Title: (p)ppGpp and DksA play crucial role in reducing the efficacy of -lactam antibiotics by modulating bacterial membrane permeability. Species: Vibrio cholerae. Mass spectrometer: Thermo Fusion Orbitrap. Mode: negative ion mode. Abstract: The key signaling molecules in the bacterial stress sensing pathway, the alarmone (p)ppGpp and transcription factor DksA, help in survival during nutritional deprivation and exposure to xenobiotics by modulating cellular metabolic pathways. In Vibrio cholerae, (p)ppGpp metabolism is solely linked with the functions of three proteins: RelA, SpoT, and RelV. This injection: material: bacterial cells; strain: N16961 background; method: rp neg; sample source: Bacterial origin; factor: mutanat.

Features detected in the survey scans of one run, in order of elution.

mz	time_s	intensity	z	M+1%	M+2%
426.0224	49	3.2e4	-	-	-
375.1163	49	2.9e4	-	-	-
703.1880	49	2.6e4	-	-	-
201.0881	49	2.6e4	-	-	-
272.0003	49	2.1e4	-	-	-
203.8444	49	2.0e4	-	-	-
195.0512	49	1.2e4	-	-	-
283.0786	49	1.2e4	-	-	-
196.9439	49	1.1e4	-	-	-
227.8945	51	3.8e4	-	-	-
104.9537	51	3.6e4	-	-	-
604.0707	51	3.1e4	-	-	-
135.9018	51	2.9e4	-	-	-
119.0348	51	2.9e4	-	-	-
127.8701	51	2.5e4	-	-	-
274.1047	51	2.4e4	-	-	-
231.8634	51	1.3e4	-	-	-
219.8627	51	1.2e4	-	-	-
658.9861	51	1.1e4	-	-	-
199.0013	51	1.1e4	-	-	-
174.8871	51	1.0e4	-	-	-
130.9440	51	1.0e4	-	-	-
165.8439	51	1.0e4	-	-	-
172.8712	51	9.0e3	-	-	-
128.8813	51	8.4e3	-	-	-
687.1074	51	7.8e3	-	-	-
241.7935	51	7.5e3	-	-	-
277.7704	51	7.4e3	-	-	-
166.9751	51	7.1e3	-	-	-
193.0354	51	6.8e3	-	-	-
122.8940	53	2.5e4	-	-	-
168.9490	53	1.4e4	-	-	-
399.0469	53	8.6e3	-	-	-
247.8504	53	8.5e3	-	-	-
319.8457	53	7.9e3	-	-	-
148.9496	53	6.7e3	-	-	-
126.8808	53	6.7e3	-	-	-
90.9949	53	5.5e3	-	-	-
222.8299	54	3.7e4	-	-	-
224.9107	54	3.7e4	-	-	-
224.8270	54	3.4e4	-	-	-
445.0215	54	3.3e4	-	-	-
230.9913	54	2.8e4	-	-	-
177.9126	54	2.8e4	-	-	-
272.9322	54	2.1e4	-	-	-
304.9918	54	2.0e4	-	-	-
164.9272	54	1.9e4	-	-	-
346.9766	54	1.7e4	-	-	-
408.9768	54	1.5e4	-	-	-
377.9060	54	1.4e4	-	-	-
355.9241	54	1.3e4	-	-	-
154.9961	54	1.1e4	-	-	-
274.9553	54	1.0e4	-	-	-
312.9761	54	9.8e3	-	-	-
467.0034	54	9.7e3	-	-	-
133.0298	54	8.6e3	-	-	-
258.8794	54	7.4e3	-	-	-
326.9651	54	7.3e3	-	-	-
179.9097	54	7.0e3	-	-	-
124.8910	54	6.6e3	-	-	-
173.0091	54	6.1e3	-	-	-
255.8839	56	2.8e4	-	-	-
252.9638	56	1.6e4	-	-	-
91.0141	56	1.5e4	-	-	-
224.9074	56	1.5e4	-	-	-
393.0443	56	1.4e4	-	-	-
332.9821	56	1.3e4	-	-	-
226.8241	56	1.3e4	-	-	-
475.9510	56	1.1e4	-	-	-
497.9330	56	1.0e4	-	-	-
182.8967	56	8.8e3	-	-	-
174.9829	56	8.2e3	-	-	-
380.0155	56	7.9e3	-	-	-
302.0493	56	7.4e3	-	-	-
279.7674	56	6.9e3	-	-	-
252.9603	56	6.1e3	-	-	-
270.9655	56	5.7e3	-	-	-
138.8904	56	5.7e3	-	-	-
290.9709	56	5.4e3	-	-	-
341.9294	58	2.5e4	-	-	-
290.9941	58	2.4e4	-	-	-
72.9929	58	2.3e4	-	-	-
202.9778	58	2.3e4	-	-	-
216.9668	58	2.3e4	-	-	-
227.9369	58	1.8e4	-	-	-
103.9201	58	1.5e4	-	-	-
273.9424	58	1.4e4	-	-	-
144.9597	58	1.3e4	-	-	-
283.9028	58	1.1e4	-	-	-
236.9349	58	1.1e4	-	-	-
291.8607	58	1.0e4	-	-	-
126.9491	58	9.9e3	-	-	-
229.9362	58	9.4e3	-	-	-
320.9554	58	7.4e3	-	-	-
289.8903	58	6.6e3	-	-	-
439.9067	58	6.2e3	-	-	-
170.9390	58	6.1e3	-	-	-
347.0236	58	5.8e3	-	-	-
457.0505	60	2.8e4	-	-	-
234.9396	60	2.2e4	-	-	-
